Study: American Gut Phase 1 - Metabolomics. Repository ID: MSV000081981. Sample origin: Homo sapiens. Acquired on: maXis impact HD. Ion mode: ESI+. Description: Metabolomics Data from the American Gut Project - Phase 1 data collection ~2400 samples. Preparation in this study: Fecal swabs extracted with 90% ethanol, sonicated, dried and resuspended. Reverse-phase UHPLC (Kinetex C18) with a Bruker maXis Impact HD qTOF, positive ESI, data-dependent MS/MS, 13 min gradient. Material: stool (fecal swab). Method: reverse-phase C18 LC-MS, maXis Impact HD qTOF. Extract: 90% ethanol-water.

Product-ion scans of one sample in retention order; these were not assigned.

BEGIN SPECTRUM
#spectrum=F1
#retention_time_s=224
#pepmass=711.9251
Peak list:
711.9225; 100% | 709.9561; 28% | 709.4494; 45% | 703.9072; 9% | 703.4172; 18% |
701.4424; 18% | 700.9374; 21% | 327.2281; 7% | 309.1942; 7% | 276.1598; 6% |
230.1549; 7% | 221.1401; 14% | 188.1034; 13% | 177.1103; 23% | 155.1003; 13% |
144.0765; 10% | 133.0849; 39% | 89.0609; 27%
END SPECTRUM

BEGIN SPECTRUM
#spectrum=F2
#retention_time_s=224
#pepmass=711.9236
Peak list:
711.9217; 100% | 709.9440; 35% | 709.4476; 41% | 709.3938; 12% | 704.9252; 12% |
703.3950; 14% | 701.9460; 10% | 700.9379; 21% | 317.6921; 10% | 309.1908; 11% |
265.1657; 15% | 221.1371; 15% | 177.1137; 50% | 166.0901; 20% | 133.0869; 73% |
124.0833; 21% | 89.0607; 54% | 87.0433; 10%
END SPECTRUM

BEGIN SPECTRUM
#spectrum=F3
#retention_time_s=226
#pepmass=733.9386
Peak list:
733.9377; 100% | 731.9652; 21% | 731.4636; 100% | 725.9171; 24% | 725.4169; 24% |
723.9426; 16% | 723.4443; 20% | 722.9501; 37% | 479.2518; 10% | 221.1348; 15% |
210.1135; 16% | 178.1152; 12% | 177.1152; 31% | 166.0919; 15% | 144.0749; 12% |
133.0857; 59% | 89.0602; 47% | 87.0450; 15%
END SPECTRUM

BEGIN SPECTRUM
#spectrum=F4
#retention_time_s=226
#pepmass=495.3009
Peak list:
414.3383; 37% | 396.3292; 17% | 265.1657; 13% | 221.1382; 11% | 215.1286; 33% |
210.1172; 12% | 199.1239; 10% | 188.1001; 12% | 177.1108; 37% | 168.1090; 13% |
155.1008; 13% | 146.0938; 14% | 144.0770; 13% | 133.0869; 83% | 131.0737; 13% |
124.0810; 11% | 102.0692; 10% | 89.0608; 100%
END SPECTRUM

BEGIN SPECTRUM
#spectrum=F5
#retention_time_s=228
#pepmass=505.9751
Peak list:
265.1635; 10% | 243.1528; 8% | 221.1387; 30% | 199.1278; 13% | 188.1028; 21% |
177.1123; 78% | 168.1060; 22% | 155.0982; 41% | 146.0951; 14% | 144.0793; 9% |
134.0874; 11% | 133.0872; 83% | 131.0724; 11% | 124.0807; 43% | 102.0688; 32% |
89.0606; 100% | 87.0451; 18% | 80.0572; 23%
END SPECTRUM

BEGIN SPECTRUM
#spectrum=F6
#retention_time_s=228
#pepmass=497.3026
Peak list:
479.2898; 23% | 375.1493; 8% | 265.1687; 10% | 243.1540; 8% | 221.1366; 18% |
216.1344; 10% | 215.1273; 100% | 210.1171; 13% | 199.1250; 20% | 177.1126; 26% |
166.0928; 14% | 155.1013; 13% | 144.0786; 16% | 133.0867; 59% | 124.0825; 14% |
102.0672; 21% | 89.0608; 20% | 80.0548; 15%
END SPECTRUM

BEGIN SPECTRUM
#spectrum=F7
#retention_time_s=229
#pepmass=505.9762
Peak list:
503.2998; 7% | 265.1671; 6% | 243.1529; 6% | 221.1393; 27% | 199.1242; 16% |
188.1034; 11% | 177.1136; 57% | 175.0967; 6% | 168.1080; 10% | 155.1016; 19% |
146.0959; 10% | 133.0870; 100% | 131.0716; 16% | 124.0814; 27% | 102.0685; 21% |
89.0609; 90% | 87.0454; 12% | 80.0561; 10%
END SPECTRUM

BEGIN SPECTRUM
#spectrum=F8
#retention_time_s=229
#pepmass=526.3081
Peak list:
309.1882; 18% | 265.1644; 18% | 232.1335; 13% | 221.1388; 13% | 215.1293; 18% |
210.1168; 13% | 199.1295; 19% | 188.1039; 35% | 177.1146; 41% | 166.0903; 29% |
155.1013; 14% | 144.0794; 25% | 133.0865; 75% | 131.0721; 13% | 124.0806; 26% |
102.0694; 15% | 89.0615; 100% | 87.0449; 12%
END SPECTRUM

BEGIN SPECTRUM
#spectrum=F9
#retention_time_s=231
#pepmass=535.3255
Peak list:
533.2591; 33% | 287.1767; 9% | 265.1675; 11% | 243.1611; 10% | 221.1385; 32% |
199.1257; 31% | 188.1078; 12% | 177.1139; 98% | 166.0912; 16% | 155.0998; 25% |
146.0945; 23% | 133.0867; 100% | 124.0803; 33% | 117.0913; 14% | 102.0668; 16% |
89.0607; 91% | 87.0451; 17% | 80.0550; 9%
END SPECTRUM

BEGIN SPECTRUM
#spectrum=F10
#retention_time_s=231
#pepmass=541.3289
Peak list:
523.3121; 21% | 303.1772; 18% | 265.1609; 17% | 232.1301; 12% | 221.1400; 29% |
216.1322; 20% | 215.1282; 100% | 199.1249; 16% | 177.1111; 44% | 166.0919; 15% |
155.0997; 16% | 146.0977; 15% | 144.0780; 19% | 133.0871; 86% | 124.0823; 16% |
102.0684; 25% | 89.0609; 89% | 80.0566; 10%
END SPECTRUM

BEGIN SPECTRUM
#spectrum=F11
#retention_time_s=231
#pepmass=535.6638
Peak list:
533.2737; 14% | 525.2856; 9% | 222.1483; 10% | 221.1391; 23% | 210.1153; 15% |
199.1236; 34% | 177.1129; 47% | 175.1008; 8% | 168.1063; 8% | 155.1016; 37% |
146.0976; 23% | 144.0761; 18% | 133.0872; 65% | 124.0818; 23% | 103.0408; 13% |
102.0665; 23% | 89.0609; 100% | 87.0451; 16%
END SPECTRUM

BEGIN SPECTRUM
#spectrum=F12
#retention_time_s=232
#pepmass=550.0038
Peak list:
221.1393; 34% | 199.1274; 31% | 195.0945; 7% | 188.1041; 7% | 177.1125; 67% |
168.1069; 8% | 166.0908; 9% | 164.1077; 8% | 155.1016; 62% | 146.0947; 14% |
144.0773; 9% | 134.0913; 9% | 133.0868; 100% | 124.0816; 15% | 102.0672; 21% |
89.0610; 84% | 87.0450; 21% | 80.0566; 12%
END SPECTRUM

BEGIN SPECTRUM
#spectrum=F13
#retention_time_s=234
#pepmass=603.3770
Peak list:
603.3738; 29% | 601.6733; 16% | 601.3372; 7% | 600.0057; 5% | 586.3546; 6% |
585.3489; 21% | 568.3366; 8% | 567.3387; 23% | 347.2084; 10% | 303.1794; 17% |
259.1550; 27% | 241.1452; 9% | 216.1336; 12% | 215.1285; 100% | 197.1174; 7% |
177.1140; 6% | 133.0856; 17% | 89.0608; 13%
END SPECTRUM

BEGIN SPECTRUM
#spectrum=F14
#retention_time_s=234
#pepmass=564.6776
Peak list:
265.1515; 13% | 243.1535; 9% | 221.1378; 24% | 199.1257; 13% | 195.1204; 8% |
177.1134; 79% | 169.1125; 8% | 159.1046; 8% | 155.0994; 24% | 151.0681; 9% |
146.0947; 9% | 134.0918; 13% | 133.0874; 100% | 131.0717; 17% | 124.0825; 19% |
102.0685; 17% | 89.0609; 56% | 80.0551; 12%
END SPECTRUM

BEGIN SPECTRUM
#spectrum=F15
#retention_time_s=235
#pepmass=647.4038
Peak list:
647.4036; 22% | 630.3867; 2% | 629.3725; 10% | 611.3629; 7% | 481.2631; 3% |
479.2993; 2% | 347.2073; 8% | 303.1820; 6% | 259.1564; 11% | 241.1448; 3% |
216.1319; 9% | 215.1283; 100% | 197.1219; 3% | 189.1166; 2% | 177.1164; 3% |
171.1051; 3% | 133.0870; 8% | 89.0598; 7%
END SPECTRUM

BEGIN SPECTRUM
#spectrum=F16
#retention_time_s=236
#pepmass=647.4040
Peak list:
647.4049; 27% | 630.3704; 4% | 629.3801; 10% | 612.3644; 6% | 611.3598; 14% |
391.2350; 3% | 347.2052; 7% | 303.1809; 8% | 260.1570; 3% | 259.1566; 13% |
241.1446; 4% | 216.1316; 8% | 215.1290; 100% | 197.1179; 4% | 177.1115; 4% |
133.0868; 14% | 125.0984; 3% | 89.0619; 12%
END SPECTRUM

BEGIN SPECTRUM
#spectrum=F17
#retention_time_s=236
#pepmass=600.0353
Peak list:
598.0416; 16% | 585.3536; 14% | 347.2084; 16% | 301.8448; 13% | 257.8170; 14% |
243.1562; 17% | 232.1287; 22% | 221.1372; 19% | 215.1290; 91% | 199.1274; 24% |
188.1047; 32% | 177.1135; 45% | 146.0952; 13% | 144.0769; 20% | 133.0863; 100% |
124.0818; 23% | 89.0613; 55% | 80.0575; 14%
END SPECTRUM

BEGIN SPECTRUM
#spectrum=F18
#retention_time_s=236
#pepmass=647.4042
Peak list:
647.4052; 26% | 644.0108; 7% | 629.3750; 11% | 613.3724; 4% | 611.3565; 9% |
467.2095; 4% | 391.2406; 4% | 347.2089; 11% | 303.1789; 20% | 285.1662; 4% |
259.1533; 22% | 216.1331; 13% | 215.1293; 100% | 197.1172; 4% | 166.0928; 3% |
133.0858; 8% | 125.0976; 5% | 89.0614; 14%
END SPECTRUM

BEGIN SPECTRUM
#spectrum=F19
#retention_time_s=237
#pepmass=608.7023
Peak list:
364.2093; 15% | 243.1497; 22% | 232.1352; 13% | 222.1395; 15% | 221.1369; 45% |
199.1209; 14% | 177.1126; 59% | 175.0988; 11% | 166.0916; 22% | 164.1065; 10% |
155.0994; 53% | 146.0946; 26% | 144.0819; 11% | 133.0869; 88% | 102.0672; 14% |
89.0609; 100% | 87.0444; 23% | 80.0548; 20%
END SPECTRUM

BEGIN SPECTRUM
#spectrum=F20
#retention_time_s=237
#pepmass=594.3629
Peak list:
591.3320; 19% | 591.3071; 15% | 590.7044; 12% | 345.1733; 15% | 339.7252; 20% |
307.8437; 12% | 287.1740; 14% | 254.1180; 14% | 243.1512; 21% | 221.1340; 17% |
199.1252; 44% | 177.1116; 100% | 155.1033; 20% | 142.0885; 15% | 133.0865; 92% |
124.0825; 14% | 89.0608; 30% | 87.0455; 14%
END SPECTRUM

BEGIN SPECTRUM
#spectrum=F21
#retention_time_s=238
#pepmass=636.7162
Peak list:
634.3555; 14% | 616.6872; 14% | 569.3208; 20% | 259.0910; 13% | 243.1569; 20% |
232.1300; 16% | 221.1370; 51% | 199.1141; 15% | 177.1148; 68% | 175.0981; 21% |
164.1039; 21% | 155.0983; 38% | 133.0871; 67% | 124.0840; 66% | 117.0857; 16% |
89.0611; 100% | 87.0465; 42% | 80.0548; 22%
END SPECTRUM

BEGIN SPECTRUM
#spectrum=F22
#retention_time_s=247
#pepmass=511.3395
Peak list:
511.3386; 100% | 509.2524; 6% | 490.5827; 4% | 475.1828; 3% | 471.2334; 3% |
420.2109; 4% | 347.8439; 4% | 302.1332; 3% | 259.0149; 4% | 251.1307; 3% |
247.0999; 4% | 238.1452; 3% | 235.0428; 3% | 199.1347; 3% | 197.0780; 4% |
180.0681; 4% | 163.0312; 3% | 107.0890; 6%
END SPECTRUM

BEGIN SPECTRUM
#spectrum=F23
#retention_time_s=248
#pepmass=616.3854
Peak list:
616.3944; 77% | 539.9991; 27% | 456.0016; 20% | 393.9716; 28% | 391.9702; 16% |
331.9511; 28% | 329.9573; 18% | 291.9388; 33% | 273.1720; 25% | 265.1613; 19% |
247.9323; 26% | 246.9255; 29% | 244.9315; 16% | 229.1451; 76% | 177.1143; 26% |
133.0841; 100% | 106.0595; 16% | 89.0599; 36%
END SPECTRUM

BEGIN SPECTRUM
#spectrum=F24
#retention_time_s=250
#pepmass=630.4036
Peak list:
630.4097; 66% | 628.3719; 9% | 624.8971; 8% | 595.3776; 11% | 494.2751; 10% |
372.2089; 10% | 316.3721; 8% | 283.2102; 8% | 243.1608; 10% | 229.1436; 8% |
221.1402; 16% | 199.1334; 100% | 196.1358; 9% | 177.1118; 17% | 146.0936; 18% |
133.0869; 33% | 102.0686; 13% | 89.0605; 24%
END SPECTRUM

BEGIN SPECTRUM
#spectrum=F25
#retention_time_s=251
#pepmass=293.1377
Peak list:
293.1390; 100% | 291.2282; 9% | 283.0904; 8% | 277.2110; 7% | 277.1652; 6% |
250.0435; 6% | 243.1407; 7% | 241.9799; 7% | 233.1167; 25% | 197.1373; 11% |
185.0089; 11% | 184.1325; 10% | 165.0358; 6% | 163.0728; 6% | 156.1406; 6% |
152.9460; 7% | 135.1251; 6% | 117.0570; 8%
END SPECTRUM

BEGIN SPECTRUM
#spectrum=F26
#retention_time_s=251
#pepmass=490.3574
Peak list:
490.3532; 100% | 487.3502; 10% | 487.2972; 8% | 473.3439; 12% | 471.1009; 9% |
431.3391; 16% | 430.3263; 40% | 428.2640; 8% | 412.3139; 15% | 383.2896; 24% |
273.2230; 17% | 255.2249; 14% | 200.1393; 9% | 197.1620; 12% | 192.1255; 10% |
146.0983; 10% | 135.0819; 9% | 87.0449; 8%
END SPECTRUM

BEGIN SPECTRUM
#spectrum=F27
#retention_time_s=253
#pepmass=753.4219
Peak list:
753.4231; 100% | 750.4811; 11% | 739.0485; 5% | 728.0626; 5% | 714.4429; 7% |
615.3287; 5% | 588.1154; 5% | 553.2800; 5% | 507.2889; 5% | 497.2539; 5% |
439.2548; 5% | 421.2018; 5% | 405.2886; 5% | 402.1834; 5% | 331.0928; 5% |
177.0893; 5% | 176.1010; 5% | 148.0771; 6%
END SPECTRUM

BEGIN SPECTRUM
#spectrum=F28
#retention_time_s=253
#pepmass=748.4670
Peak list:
748.4680; 39% | 724.2160; 9% | 698.2429; 9% | 687.2682; 9% | 674.5430; 12% |
548.1848; 9% | 443.2195; 8% | 402.1913; 8% | 342.1090; 8% | 324.0947; 9% |
317.1918; 8% | 273.1642; 9% | 251.0762; 9% | 239.1561; 8% | 229.1432; 100% |
211.1270; 11% | 203.1383; 9% | 133.0942; 9%
END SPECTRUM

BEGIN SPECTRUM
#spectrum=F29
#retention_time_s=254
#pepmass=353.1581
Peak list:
353.1600; 100% | 351.2483; 8% | 351.2068; 13% | 341.1450; 5% | 333.1358; 5% |
329.0357; 5% | 321.0746; 7% | 315.1520; 5% | 303.1142; 5% | 294.1488; 12% |
293.1339; 8% | 235.1184; 8% | 224.0494; 5% | 211.1383; 10% | 185.0325; 6% |
132.0879; 4% | 119.0877; 5% | 107.0897; 13%
END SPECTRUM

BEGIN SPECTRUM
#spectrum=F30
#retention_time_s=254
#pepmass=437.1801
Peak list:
437.1811; 100% | 435.1560; 10% | 377.1523; 21% | 365.2165; 12% | 353.1220; 14% |
331.0190; 10% | 317.1352; 15% | 290.9384; 10% | 287.1080; 14% | 263.1448; 11% |
243.1534; 10% | 235.1317; 60% | 207.0694; 11% | 206.7821; 13% | 176.1201; 13% |
175.1044; 18% | 163.1138; 12% | 95.0880; 10%
END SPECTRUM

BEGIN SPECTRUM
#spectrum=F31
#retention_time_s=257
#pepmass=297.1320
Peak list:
295.1033; 43% | 291.1449; 32% | 291.0845; 32% | 280.1342; 43% | 278.0940; 72% |
273.9913; 47% | 243.1233; 33% | 239.0915; 35% | 237.1082; 100% | 235.1750; 67% |
235.1295; 87% | 232.1627; 37% | 228.9225; 40% | 212.1893; 58% | 212.0983; 38% |
185.1149; 43% | 169.9955; 47% | 109.0984; 50%
END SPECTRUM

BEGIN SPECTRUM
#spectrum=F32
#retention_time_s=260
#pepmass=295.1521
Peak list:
293.1685; 28% | 276.1972; 25% | 270.7970; 24% | 250.9477; 36% | 241.8978; 26% |
239.1117; 33% | 235.1336; 100% | 235.0489; 23% | 223.1130; 28% | 208.0308; 25% |
192.0927; 36% | 172.1409; 22% | 153.1308; 27% | 143.0877; 27% | 133.1053; 30% |
95.0863; 61% | 91.0514; 22% | 90.9750; 26%
END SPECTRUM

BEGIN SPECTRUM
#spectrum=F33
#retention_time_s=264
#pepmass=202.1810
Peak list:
202.1832; 100% | 200.0610; 5% | 184.1718; 5% | 182.9198; 11% | 181.1004; 5% |
175.1907; 5% | 174.1888; 97% | 174.1359; 11% | 171.9397; 12% | 131.0860; 7% |
125.0664; 11% | 119.0902; 7%
END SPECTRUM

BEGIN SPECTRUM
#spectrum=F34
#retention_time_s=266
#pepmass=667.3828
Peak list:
667.3849; 100% | 663.9910; 14% | 647.9742; 12% | 623.0079; 14% | 622.0292; 24% |
620.2991; 13% | 614.3489; 13% | 549.2294; 12% | 495.7987; 15% | 395.9897; 13% |
327.2024; 12% | 237.1581; 14% | 185.1298; 12% | 139.0617; 13% | 137.0994; 12% |
133.0867; 21% | 113.9906; 14% | 89.0589; 26%
END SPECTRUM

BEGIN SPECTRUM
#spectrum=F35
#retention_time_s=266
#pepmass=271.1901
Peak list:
271.1879; 100% | 269.1949; 5% | 253.1294; 12% | 252.1005; 12% | 250.1142; 8% |
247.0920; 10% | 233.0730; 9% | 231.0582; 6% | 224.2343; 7% | 215.1372; 8% |
202.1608; 6% | 167.0006; 7% | 163.0338; 6% | 155.0376; 11% | 144.0841; 13% |
141.1307; 12%
END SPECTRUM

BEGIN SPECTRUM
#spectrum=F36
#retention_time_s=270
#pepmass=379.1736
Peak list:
379.1773; 100% | 377.2522; 5% | 377.1880; 7% | 359.2581; 6% | 357.2180; 5% |
355.1858; 4% | 326.0620; 5% | 319.1528; 18% | 309.0426; 4% | 278.0158; 5% |
261.1219; 5% | 241.1834; 8% | 238.0813; 5% | 237.0428; 5% | 166.0841; 5% |
135.0844; 4% | 133.1022; 6% | 91.0531; 5%
END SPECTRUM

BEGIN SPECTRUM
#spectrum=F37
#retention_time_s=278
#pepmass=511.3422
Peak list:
511.3413; 100% | 509.2297; 8% | 472.2695; 8% | 411.2934; 7% | 371.2283; 7% |
366.8904; 7% | 300.8084; 9% | 239.1685; 6% | 238.1479; 7% | 235.0690; 6% |
225.1987; 8% | 225.1614; 7% | 187.1017; 8% | 169.1233; 15% | 167.0679; 6% |
145.1050; 8% | 102.0658; 7% | 89.0612; 11%
END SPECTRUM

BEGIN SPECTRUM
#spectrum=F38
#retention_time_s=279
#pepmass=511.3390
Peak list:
511.3394; 100% | 487.2883; 5% | 460.7216; 7% | 459.2108; 5% | 445.2682; 4% |
435.1718; 5% | 410.9689; 4% | 387.3031; 5% | 252.1556; 4% | 245.0276; 4% |
175.1426; 5% | 169.1184; 4% | 166.0944; 4% | 145.1007; 6% | 145.0790; 6% |
131.0848; 6% | 127.1102; 4% | 89.0652; 4%
END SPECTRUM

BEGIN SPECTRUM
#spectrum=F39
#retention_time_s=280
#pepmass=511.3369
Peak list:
511.3396; 100% | 509.7766; 8% | 509.2393; 5% | 498.2534; 5% | 472.1938; 5% |
459.2061; 8% | 455.3136; 5% | 450.2490; 5% | 436.0677; 5% | 332.1474; 5% |
312.1673; 5% | 287.2839; 6% | 263.1660; 5% | 231.1463; 5% | 193.7710; 5% |
188.0995; 6% | 169.1204; 7% | 133.0904; 10%
END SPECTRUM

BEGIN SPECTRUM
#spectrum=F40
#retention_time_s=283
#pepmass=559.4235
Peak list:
559.4241; 65% | 543.3028; 22% | 542.3961; 49% | 541.3992; 87% | 365.8798; 21% |
358.4313; 22% | 329.8564; 23% | 292.2272; 22% | 233.1709; 57% | 233.1308; 29% |
187.1523; 25% | 175.1346; 66% | 144.0775; 20% | 133.0895; 28% | 131.0888; 22% |
117.0924; 100% | 101.0974; 35% | 99.0802; 22%
END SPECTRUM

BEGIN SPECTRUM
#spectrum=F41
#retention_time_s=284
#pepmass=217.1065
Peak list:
217.1049; 100% | 193.9766; 6% | 189.1636; 7% | 155.1095; 6% | 133.0641; 11%
END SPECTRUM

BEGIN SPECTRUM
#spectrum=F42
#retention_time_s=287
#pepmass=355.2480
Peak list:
355.2461; 100% | 339.2238; 5% | 328.9814; 6% | 317.2959; 8% | 309.2173; 6% |
308.0925; 6% | 295.1836; 7% | 289.2165; 5% | 233.1525; 5% | 215.1439; 7% |
189.0906; 5% | 187.0545; 5% | 165.0927; 7% | 147.0802; 5% | 143.0859; 5% |
135.1190; 7% | 109.1015; 7% | 83.0847; 6%
END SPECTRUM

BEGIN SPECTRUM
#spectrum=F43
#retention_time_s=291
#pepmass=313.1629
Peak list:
313.1606; 100% | 311.1858; 11% | 306.7867; 11% | 295.2524; 12% | 294.2140; 8% |
293.2343; 13% | 291.0421; 9% | 266.1810; 8% | 257.1823; 10% | 255.1344; 9% |
244.0792; 8% | 237.1166; 12% | 209.1259; 14% | 177.0123; 11% | 174.0720; 8% |
133.0982; 9% | 107.0858; 7% | 91.0554; 8%
END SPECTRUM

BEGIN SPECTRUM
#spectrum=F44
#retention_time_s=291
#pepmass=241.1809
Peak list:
241.1816; 100% | 231.0597; 6% | 221.9664; 8% | 221.0962; 3% | 199.2069; 5% |
187.1501; 5% | 181.1644; 4% | 181.0886; 5% | 169.1057; 8% | 152.8771; 7% |
142.1370; 5% | 141.1262; 13% | 127.9834; 7% | 121.1022; 4% | 119.0817; 8% |
109.0692; 5% | 95.0889; 3% | 80.0594; 4%
END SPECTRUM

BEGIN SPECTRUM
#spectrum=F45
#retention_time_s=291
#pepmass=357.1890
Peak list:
357.1895; 100% | 355.2623; 5% | 355.1981; 6% | 355.1735; 4% | 355.1313; 5% |
337.2493; 5% | 333.0795; 4% | 313.1592; 8% | 240.2328; 6% | 239.1646; 8% |
205.0562; 4% | 157.8723; 4% | 154.1315; 4% | 147.1207; 10% | 133.0996; 5% |
128.9538; 5% | 123.1188; 4% | 117.0742; 5%
END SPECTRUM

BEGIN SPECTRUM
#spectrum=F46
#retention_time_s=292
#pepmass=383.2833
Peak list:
383.2865; 1% | 366.2595; 3% | 365.2526; 11% | 172.1421; 14% | 171.1388; 100% |
133.0867; 2%
END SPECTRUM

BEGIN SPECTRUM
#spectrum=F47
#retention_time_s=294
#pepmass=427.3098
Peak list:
427.3093; 3% | 410.2822; 3% | 409.2789; 18% | 303.2248; 1% | 283.1760; 1% |
172.1419; 12% | 171.1386; 100% | 171.1100; 2% | 133.0865; 1% | 89.0605; 2%
END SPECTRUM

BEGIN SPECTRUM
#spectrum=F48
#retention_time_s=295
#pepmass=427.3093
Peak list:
427.3116; 2% | 410.2826; 4% | 409.2803; 20% | 173.1469; 1% | 172.1424; 9% |
171.1391; 100% | 133.0889; 3% | 127.1146; 1% | 89.0599; 2%
END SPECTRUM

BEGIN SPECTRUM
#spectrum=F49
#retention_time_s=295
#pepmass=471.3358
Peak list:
471.3354; 4% | 469.2029; 5% | 454.3093; 5% | 453.3062; 19% | 303.2151; 1% |
177.1140; 2% | 173.1441; 1% | 172.1428; 11% | 171.1390; 100% | 133.0878; 2% |
89.0599; 2%
END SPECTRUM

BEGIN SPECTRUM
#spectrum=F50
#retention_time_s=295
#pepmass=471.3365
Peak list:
471.3353; 3% | 455.3137; 1% | 454.3109; 4% | 453.3073; 14% | 177.1115; 1% |
173.1440; 1% | 172.1419; 11% | 171.1388; 100% | 133.0864; 3% | 89.0614; 3%
END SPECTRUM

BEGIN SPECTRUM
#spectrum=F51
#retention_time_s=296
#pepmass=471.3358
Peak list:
471.3376; 5% | 469.2055; 2% | 454.3096; 4% | 453.3062; 18% | 177.1128; 2% |
172.1423; 10% | 171.1391; 100% | 133.0875; 4% | 89.0607; 3%
END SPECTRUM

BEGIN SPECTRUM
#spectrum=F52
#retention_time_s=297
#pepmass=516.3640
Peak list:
516.3633; 1% | 514.3580; 21% | 498.3347; 4% | 497.3321; 19% | 303.2169; 1% |
177.1137; 2% | 172.1428; 11% | 171.1389; 100% | 133.0863; 4% | 89.0606; 5%
END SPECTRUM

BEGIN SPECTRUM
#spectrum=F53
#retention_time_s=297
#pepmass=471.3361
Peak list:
471.3368; 3% | 469.2122; 2% | 455.3131; 1% | 454.3129; 5% | 453.3059; 17% |
177.1122; 2% | 172.1422; 11% | 171.1387; 100% | 133.0865; 4% | 89.0609; 3%
END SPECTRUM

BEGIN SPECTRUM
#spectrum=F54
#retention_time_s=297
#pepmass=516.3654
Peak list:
516.3651; 2% | 514.3582; 22% | 498.3365; 4% | 497.3333; 19% | 177.1131; 3% |
172.1424; 11% | 171.1388; 100% | 133.0872; 5% | 89.0609; 4%
END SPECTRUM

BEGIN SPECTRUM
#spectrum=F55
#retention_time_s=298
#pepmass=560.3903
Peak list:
560.3899; 3% | 558.3853; 54% | 543.3640; 1% | 542.3625; 8% | 541.3583; 27% |
419.2281; 1% | 303.2165; 2% | 177.1129; 3% | 172.1422; 11% | 171.1390; 100% |
133.0868; 6% | 89.0610; 4%
END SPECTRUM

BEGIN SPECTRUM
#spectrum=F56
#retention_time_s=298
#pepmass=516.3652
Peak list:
516.3666; 2% | 514.3583; 23% | 498.3351; 5% | 497.3323; 18% | 303.2180; 1% |
221.1363; 1% | 177.1115; 1% | 173.1451; 1% | 172.1421; 13% | 171.1389; 100% |
133.0874; 4% | 89.0607; 6%
END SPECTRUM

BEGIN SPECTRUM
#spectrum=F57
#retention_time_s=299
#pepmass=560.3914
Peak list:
560.3881; 3% | 558.3842; 53% | 543.3644; 2% | 542.3618; 7% | 541.3579; 25% |
303.2174; 2% | 177.1135; 3% | 172.1425; 11% | 171.1389; 100% | 133.0868; 6% |
89.0606; 5%
END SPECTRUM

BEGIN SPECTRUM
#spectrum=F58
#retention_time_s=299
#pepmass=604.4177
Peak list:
604.4183; 4% | 602.4109; 46% | 586.3910; 4% | 585.3839; 15% | 463.2496; 2% |
303.2162; 1% | 177.1127; 2% | 172.1425; 13% | 171.1389; 100% | 133.0867; 6% |
89.0609; 6%
END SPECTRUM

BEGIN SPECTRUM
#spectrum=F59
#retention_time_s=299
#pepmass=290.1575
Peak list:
290.1576; 100% | 277.0909; 12% | 268.1397; 12% | 259.0883; 9% | 251.0820; 19% |
237.1416; 8% | 233.0671; 22% | 230.1104; 7% | 207.0522; 13% | 201.0446; 7% |
190.0560; 8% | 174.0719; 17% | 171.1383; 25% | 163.0299; 6% | 160.0562; 13% |
145.0177; 29% | 139.0522; 21% | 118.0923; 7%
END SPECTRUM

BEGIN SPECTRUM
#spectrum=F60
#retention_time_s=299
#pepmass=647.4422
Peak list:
647.4411; 17% | 630.4109; 5% | 629.4106; 10% | 507.2809; 3% | 303.2222; 1% |
215.1635; 2% | 177.1122; 2% | 172.1426; 9% | 171.1386; 100% | 133.0868; 6% |
89.0607; 5%
END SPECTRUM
